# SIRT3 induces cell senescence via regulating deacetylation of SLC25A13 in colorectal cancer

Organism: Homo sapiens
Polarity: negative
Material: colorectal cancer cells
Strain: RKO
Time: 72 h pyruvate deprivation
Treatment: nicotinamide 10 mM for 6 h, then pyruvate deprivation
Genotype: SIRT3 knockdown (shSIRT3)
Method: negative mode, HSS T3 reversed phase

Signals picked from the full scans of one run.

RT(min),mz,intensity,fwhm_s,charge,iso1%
1.27,465.7168,3.5e5,9,-,-
1.27,467.6951,3.3e5,8,-,-
1.27,474.0572,2.9e5,13,-,-
1.27,287.0512,2.6e5,9,-,-
1.27,455.9277,2.4e5,11,-,-
1.27,342.8675,1.9e5,8,-,-
1.27,113.0590,1.8e5,9,-,-
1.27,175.0231,1.7e5,8,-,-
1.27,304.1140,1.7e5,6,-,-
1.27,164.0337,1.6e5,8,-,-
1.27,182.0208,1.5e5,10,-,-
1.29,129.0175,1.0e6,51,-,-
1.29,366.0304,4.2e5,16,-,-
1.29,439.6825,2.0e5,6,-,-
1.29,125.0338,1.5e5,10,-,-
1.30,101.0226,1.6e6,11,-,-
1.30,360.9694,1.2e6,28,-,-
1.30,471.7075,5.7e5,9,-,-
1.30,635.1403,4.1e5,28,-,-
1.30,301.9346,3.5e5,20,-,-
1.30,316.8442,2.3e5,9,-,-
1.30,441.6795,1.9e5,8,-,-
1.30,493.9472,1.9e5,12,-,-
1.32,112.9837,2.1e6,8,-,-
1.32,376.0460,4.0e5,14,-,-
1.32,83.0232,2.2e5,20,-,-
1.32,360.0472,1.9e5,8,-,-
1.32,76.0103,1.7e5,20,-,-
1.32,427.8753,1.6e5,18,-,-
1.32,127.8717,1.5e5,8,-,-
1.34,462.0785,9.1e5,11,-,-
1.34,484.0603,5.5e5,11,-,-
1.34,118.9968,4.0e5,18,-,-
1.34,231.0610,3.4e5,20,-,-
1.34,203.8428,2.5e5,13,-,-
1.34,440.0345,2.0e5,14,-,-
1.34,418.0521,1.8e5,15,-,-
1.34,380.0137,1.5e5,17,-,-
1.35,289.0167,1.8e6,8,1,9
1.35,257.8780,1.3e6,8,-,-
1.35,215.8671,1.2e6,17,-,-
1.35,259.8750,1.0e6,7,-,-
1.35,221.9013,9.9e5,18,-,-
1.35,170.8691,8.0e5,27,-,-
1.35,295.8515,5.5e5,8,-,-
1.35,223.8984,4.0e5,17,-,-
1.35,135.0166,3.4e5,12,-,-
1.35,430.9398,2.6e5,19,-,-
1.35,133.0179,2.5e5,8,-,-
1.35,231.8620,2.5e5,15,-,-
1.35,189.8690,2.3e5,15,-,-
1.35,227.9354,2.0e5,7,-,-
1.35,133.0072,1.9e5,9,-,-
1.35,302.0481,1.8e5,9,-,-
1.35,288.0648,1.7e5,12,-,-
1.35,346.9748,1.6e5,7,-,-
1.35,103.0018,1.5e5,12,-,-
1.37,209.8324,1.3e6,13,-,-
1.37,225.8960,9.0e5,14,-,-
1.37,222.9090,8.6e5,8,-,-
1.37,293.8547,6.0e5,8,-,-
1.37,217.9904,5.3e5,10,-,-
1.37,456.0646,5.2e5,6,-,-
1.37,241.8909,2.4e5,12,-,-
1.37,222.9823,2.2e5,9,-,-
1.37,457.0486,2.2e5,6,-,-
1.37,651.1083,2.1e5,8,-,-
1.37,138.0179,2.1e5,27,-,-
1.37,297.8488,2.1e5,5,-,-
1.37,244.9903,2.0e5,6,-,-
1.37,280.8678,1.9e5,8,-,-
1.37,219.8612,1.5e5,8,-,-
1.38,201.0001,4.7e5,9,-,-
1.38,629.1263,4.6e5,7,-,-
1.38,177.8431,4.3e5,22,-,-
1.38,478.0462,3.2e5,6,-,-
1.38,381.9986,3.1e5,8,-,-
1.38,128.8762,3.0e5,21,-,-
1.38,390.0300,2.9e5,7,-,-
1.38,303.9320,2.7e5,17,-,-
1.38,314.0093,2.2e5,16,-,-
1.38,177.9112,1.6e5,12,-,-
1.38,492.9399,1.5e5,8,-,-
1.40,380.0017,9.1e5,10,-,-
1.40,180.8980,7.8e5,15,-,-
1.40,368.9978,7.7e5,28,-,-
1.40,217.8641,7.0e5,17,-,-
1.40,420.0199,6.8e5,10,-,-
1.40,197.9009,6.7e5,11,-,-
1.40,172.8662,5.2e5,25,-,-
1.40,187.8720,3.9e5,16,-,-
1.40,283.9015,3.5e5,26,-,-
1.40,442.0017,3.1e5,8,-,-
1.40,182.8951,2.9e5,11,-,-
1.40,227.8931,2.8e5,13,-,-
1.40,180.9715,1.9e5,8,-,-
1.40,412.0383,1.5e5,7,-,-
1.40,198.9998,1.5e5,10,-,-
1.41,275.8229,6.6e5,7,-,-
1.41,273.8261,6.3e5,8,-,-
1.41,429.0566,5.4e5,8,-,-
1.41,126.8791,4.4e5,22,-,-
1.41,179.8401,3.9e5,24,-,-
1.41,199.8978,2.4e5,8,-,-
1.41,170.9425,2.3e5,9,-,-
1.41,306.0898,1.8e5,14,-,-
1.41,136.9080,1.7e5,11,-,-
1.41,209.0653,1.6e5,17,-,-
1.43,119.9451,5.6e5,26,-,-
1.43,200.9638,4.8e5,33,-,-
1.43,136.9627,4.1e5,10,-,-
1.43,245.0267,2.5e5,7,-,-
1.43,181.9456,2.5e5,24,-,-
1.43,214.0319,1.7e5,8,-,-
1.43,322.0699,1.7e5,15,-,-
1.45,127.0130,1.5e6,7,-,-
1.45,163.0231,2.7e5,11,-,-
1.45,248.8859,1.6e5,6,-,-
1.45,726.0298,1.6e5,12,-,-
1.45,394.9629,1.6e5,10,-,-
1.46,226.9771,7.8e5,8,-,-
1.46,116.0698,3.5e5,18,-,-
1.46,144.0284,2.1e5,7,-,-
1.46,253.8589,1.7e5,9,-,-
1.46,413.0345,1.7e5,18,-,-
1.46,161.8553,1.6e5,10,-,-
1.46,646.0708,1.5e5,12,-,-
1.46,202.0705,1.5e5,5,-,-
1.48,122.8923,1.6e6,22,-,-
1.48,166.0162,3.6e5,11,-,-
1.48,258.0583,2.3e5,7,-,-
1.49,334.0322,1.4e6,8,1,12
1.49,290.0424,1.1e6,7,-,-
1.49,159.8583,7.6e5,18,-,-
1.49,251.8618,5.9e5,10,-,-
1.49,249.8648,4.9e5,12,-,-
1.49,125.8712,3.1e5,20,-,-
1.49,211.8923,3.0e5,13,-,-
1.49,364.0808,2.7e5,34,-,-
1.49,186.9634,2.6e5,24,-,-
1.49,275.8883,2.5e5,13,-,-
1.49,519.0856,1.9e5,9,-,-
1.49,154.0492,1.7e5,13,-,-
1.51,208.9818,1.3e6,16,-,-
1.51,196.8929,2.6e5,25,-,-
1.51,339.0684,2.0e5,6,-,-
1.51,258.9956,2.0e5,6,-,-
1.51,75.0069,1.8e5,13,-,-
1.51,140.0335,1.7e5,12,-,-
1.51,214.9690,1.7e5,10,-,-
1.53,101.0225,1.8e6,12,-,-
1.53,186.9997,1.5e6,18,-,-
1.53,214.8956,6.7e5,19,-,-
1.53,269.0245,4.1e5,12,-,-
1.53,192.0321,3.3e5,8,-,-
1.53,182.9151,2.0e5,14,-,-
1.53,176.9234,1.9e5,14,-,-
1.53,292.9123,1.8e5,5,-,-
1.54,399.0447,4.6e5,26,-,-
1.54,189.0324,2.4e5,6,-,-
1.54,404.0418,1.7e5,8,-,-
1.54,222.8286,1.6e5,7,-,-
1.56,157.8612,1.1e6,22,-,-
1.56,215.0084,3.8e5,31,-,-
1.56,396.0443,3.4e5,30,-,-
1.56,417.9528,2.2e5,10,-,-
1.56,161.8740,1.9e5,9,-,-
1.56,380.0487,1.8e5,7,-,-
1.56,348.8578,1.8e5,12,-,-
1.56,104.9262,1.7e5,7,-,-
1.56,224.8256,1.7e5,10,-,-
1.56,186.9523,1.6e5,12,-,-
1.56,229.9358,1.5e5,10,-,-
1.57,216.8926,5.0e5,20,-,-
1.57,243.0264,2.9e5,7,-,-
1.57,224.9979,2.9e5,14,-,-
1.57,226.0472,2.7e5,10,-,-
1.57,299.9538,2.2e5,11,-,-
1.57,90.9316,1.5e5,8,-,-
1.59,112.0385,1.1e6,8,-,-
1.59,190.0164,8.7e5,8,-,-
1.59,275.0875,6.2e5,8,-,-
1.59,217.8820,4.0e5,14,-,-
1.59,132.8660,4.0e5,18,-,-
1.59,322.1131,3.7e5,9,-,-
1.59,96.8353,3.7e5,7,-,-
1.59,159.8769,3.2e5,20,-,-
1.59,343.9799,2.9e5,9,-,-
1.59,156.9737,2.2e5,21,-,-
1.59,148.0610,2.0e5,7,-,-
1.59,224.9246,1.9e5,11,-,-
1.59,112.0498,1.8e5,4,-,-
1.59,172.9841,1.7e5,7,-,-
1.59,257.8180,1.7e5,11,-,-
1.59,233.9564,1.6e5,14,-,-
1.60,328.0786,8.8e5,11,-,-
1.60,180.9193,4.2e5,19,-,-
1.60,239.0759,3.4e5,8,-,-
1.60,268.9512,2.7e5,11,-,-
1.60,203.0659,2.7e5,5,-,-
1.60,190.9480,2.5e5,12,-,-
1.60,219.9222,2.3e5,11,-,-
1.60,209.8934,1.9e5,12,-,-
1.60,705.9966,1.8e5,9,-,-
1.60,300.9616,1.7e5,11,-,-
1.60,537.0648,1.7e5,10,-,-
1.60,346.9670,1.6e5,14,-,-
1.60,231.0973,1.6e5,7,-,-
1.62,180.9158,8.9e5,20,-,-
1.62,124.8893,4.5e5,25,-,-
1.62,239.9115,3.6e5,22,-,-
1.62,234.9535,3.4e5,16,-,-
1.62,124.8927,3.2e5,20,-,-
1.62,217.0106,3.1e5,10,-,-
1.62,332.9599,3.1e5,10,-,-
1.62,217.0816,2.9e5,17,-,-
1.62,141.9107,2.8e5,25,-,-
1.62,134.8632,2.4e5,14,-,-
1.62,141.8662,2.4e5,21,-,-
1.62,240.9193,2.3e5,5,-,-
1.62,377.8965,2.3e5,5,-,-
1.62,695.9669,2.2e5,8,-,-
1.62,245.9733,2.1e5,6,-,-
1.62,121.9422,1.9e5,19,-,-
1.62,269.9403,1.8e5,12,-,-
1.62,392.8838,1.6e5,6,-,-
1.63,158.0441,1.1e6,7,-,-
1.63,234.9744,5.4e5,13,-,-
1.63,256.0581,3.0e5,8,-,-
1.63,263.0074,2.3e5,14,-,-
1.63,397.9554,2.1e5,9,-,-
1.63,208.9521,1.7e5,8,-,-
1.63,374.0037,1.6e5,7,-,-
1.65,229.9511,1.0e6,19,-,-
1.65,170.0222,6.9e5,8,-,-
1.65,320.0130,3.5e5,11,-,-
1.65,248.0389,2.9e5,6,-,-
1.65,292.9846,2.3e5,8,-,-
1.65,232.9126,2.3e5,7,-,-
1.65,286.9250,1.8e5,10,-,-
1.65,230.9512,1.7e5,9,-,-
1.65,145.0852,1.6e5,10,-,-
1.65,203.0127,1.6e5,10,-,-
1.67,188.9476,2.1e6,18,-,-
1.67,155.0080,1.5e6,7,-,-
1.67,223.9167,1.1e6,20,-,-
1.67,187.0403,8.8e5,8,-,-
1.67,227.9718,8.1e5,14,-,-
1.67,174.0003,7.3e5,20,-,-
1.67,224.0776,5.6e5,7,-,-
1.67,187.0205,5.6e5,14,-,-
1.67,267.9433,4.9e5,11,-,-
1.67,197.0414,4.9e5,6,-,-
1.67,144.9575,4.5e5,14,-,-
1.67,179.0546,4.1e5,7,-,-
1.67,243.9669,4.0e5,7,-,-
1.67,275.9132,3.8e5,14,-,-
1.67,229.9708,3.8e5,9,-,-
1.67,277.9834,2.9e5,14,-,-
1.67,406.9767,2.9e5,7,-,-
1.67,265.9583,2.5e5,12,-,-
1.67,164.0196,2.3e5,5,-,-
1.67,374.0681,2.3e5,7,-,-
1.67,236.9700,2.0e5,12,-,-
1.67,187.0142,1.9e5,10,-,-
1.68,233.9456,1.5e6,20,-,-
1.68,332.1087,9.1e5,10,-,-
1.68,278.9798,8.4e5,12,-,-
1.68,149.0325,7.1e5,15,-,-
1.68,330.0421,6.5e5,12,-,-
1.68,150.0337,5.8e5,9,-,-
1.68,275.9870,4.3e5,14,-,-
1.68,225.9138,3.7e5,20,-,-
1.68,407.9844,3.4e5,12,-,-
1.68,150.0995,2.9e5,11,-,-
1.68,334.9953,2.7e5,8,-,-
1.68,182.0303,2.5e5,8,-,-
1.68,108.0184,2.3e5,4,-,-
1.68,353.9298,2.3e5,6,-,-
1.68,280.9802,2.3e5,13,-,-
1.68,452.0106,2.2e5,7,-,-
1.68,186.0440,2.1e5,7,-,-
1.68,172.0192,2.0e5,12,-,-
1.68,241.0697,2.0e5,8,-,-
1.68,267.9550,1.8e5,23,-,-
1.68,346.8786,1.8e5,14,-,-
1.70,166.0354,6.3e5,10,-,-
1.70,293.9922,5.7e5,10,-,-
1.70,335.1083,5.1e5,11,-,-
1.70,435.0404,3.2e5,11,-,-
1.70,465.9696,3.2e5,11,-,-
1.70,243.9762,2.5e5,7,-,-
1.70,390.9864,2.4e5,8,-,-
1.70,396.9475,2.4e5,10,-,-
1.70,277.9110,2.2e5,13,-,-
1.70,145.0125,2.0e5,9,-,-
1.70,392.9852,2.0e5,7,-,-
1.70,449.0181,1.9e5,8,-,-
1.70,330.9580,1.9e5,11,-,-
1.70,235.0186,1.8e5,9,-,-
1.71,91.0018,1.9e6,10,-,-
1.71,262.0547,1.8e6,10,-,-
1.71,127.0131,1.7e6,28,-,-
1.71,207.9993,1.3e6,13,-,-
1.71,301.0903,1.3e6,8,-,-
1.71,131.0331,1.2e6,69,-,-
1.71,213.0363,9.3e5,11,-,-
1.71,328.9606,6.2e5,9,-,-
1.71,150.0466,6.2e5,10,-,-
1.71,323.0719,5.2e5,10,-,-
1.71,201.0500,4.3e5,9,-,-
1.71,326.9623,4.3e5,12,-,-
1.71,107.0345,4.2e5,11,-,-
1.71,339.9979,4.0e5,8,-,-
1.71,187.1072,3.3e5,11,-,-
1.71,384.0230,3.1e5,7,-,-
1.71,149.9806,3.0e5,8,-,-
1.71,88.0103,2.7e5,11,-,-
1.71,444.0332,2.3e5,9,-,-
1.71,146.0230,2.2e5,62,-,-
1.71,234.9134,1.6e5,9,-,-
1.71,297.9878,1.5e5,9,-,-
1.73,479.1061,1.2e6,11,1,18
1.73,209.9963,4.7e5,11,-,-
1.73,295.9922,4.6e5,10,-,-
1.73,474.0764,3.5e5,9,-,-
1.73,273.9155,3.2e5,13,-,-
1.73,442.0175,1.7e5,7,-,-
1.73,189.0177,1.7e5,8,-,-
1.74,151.0374,1.8e6,11,-,-
1.74,248.0178,9.3e5,11,-,-
1.74,116.9267,8.9e5,106,-,-
1.74,146.9642,5.7e5,31,-,-
1.74,336.9912,5.4e5,12,-,-
1.74,165.0275,4.8e5,10,-,-
1.74,779.1023,4.0e5,14,1,40
1.74,239.9368,3.5e5,13,-,-
1.74,336.9748,3.5e5,8,-,-
1.74,297.9713,3.3e5,6,-,-
1.76,101.0226,1.8e6,19,-,-
1.76,278.0538,1.3e6,12,-,-
1.76,362.0495,1.2e6,14,-,-
1.76,363.0968,9.7e5,10,-,-
1.76,295.9714,9.6e5,9,-,-
1.76,249.9658,5.5e5,8,-,-
1.76,286.0159,5.2e5,13,-,-
1.76,283.9443,4.5e5,10,-,-
1.76,401.0150,4.0e5,6,-,-
1.76,269.9999,3.7e5,11,-,-
1.76,310.8812,3.3e5,14,-,-
1.76,337.9993,3.2e5,10,-,-
1.76,294.9635,3.0e5,6,-,-
1.76,240.0362,2.3e5,9,-,-
1.76,326.9452,2.1e5,7,-,-
1.76,403.0148,2.0e5,4,-,-
1.76,218.9809,2.0e5,20,-,-
1.76,511.0441,1.9e5,9,-,-
1.76,496.0585,1.8e5,7,-,-
1.76,176.0548,1.8e5,7,-,-
1.76,305.0727,1.8e5,4,-,-
1.76,172.0962,1.5e5,5,-,-
1.78,242.0771,1.8e6,11,1,11
1.78,288.0826,1.2e6,9,-,-
1.78,173.0187,5.2e5,15,-,-
1.78,285.9423,4.5e5,12,-,-
1.78,280.0508,3.8e5,13,-,-
1.78,143.0080,3.8e5,14,-,-
1.78,340.9686,2.9e5,8,-,-
1.78,146.9949,2.0e5,15,-,-
1.78,109.0389,1.9e5,38,-,-
1.78,299.0921,1.8e5,4,-,-
1.78,192.0215,1.7e5,13,-,-
1.79,293.9732,7.7e5,7,-,-
1.79,380.9858,7.7e5,21,-,-
1.79,347.0387,6.8e5,14,-,-
1.79,279.0836,3.5e5,8,-,-
1.79,308.8841,2.4e5,8,-,-
1.79,300.0713,2.4e5,6,-,-
1.79,382.9826,2.4e5,7,-,-
1.79,372.0199,1.8e5,12,-,-
1.79,338.9710,1.8e5,7,-,-
1.79,355.0176,1.6e5,12,-,-
1.81,148.0420,2.1e6,9,1,9
1.81,164.0370,5.9e5,29,-,-
1.81,216.0299,4.7e5,6,-,-
1.81,345.0091,4.5e5,13,-,-
1.81,424.0749,3.8e5,13,-,-
1.81,283.0507,3.6e5,15,-,-
1.81,363.9589,2.5e5,10,-,-
1.81,248.1129,2.2e5,18,-,-
1.81,292.9653,2.2e5,5,-,-
1.82,191.8536,2.5e5,12,-,-
1.82,112.0152,2.3e5,11,-,-
1.82,256.9492,2.2e5,8,-,-
1.82,448.8995,2.1e5,8,-,-
1.82,339.0219,1.8e5,17,-,-
1.82,161.8741,1.6e5,13,-,-
1.82,98.9540,1.5e5,7,-,-
1.84,391.0147,1.5e6,14,1,15
1.84,421.0048,7.6e5,17,-,-
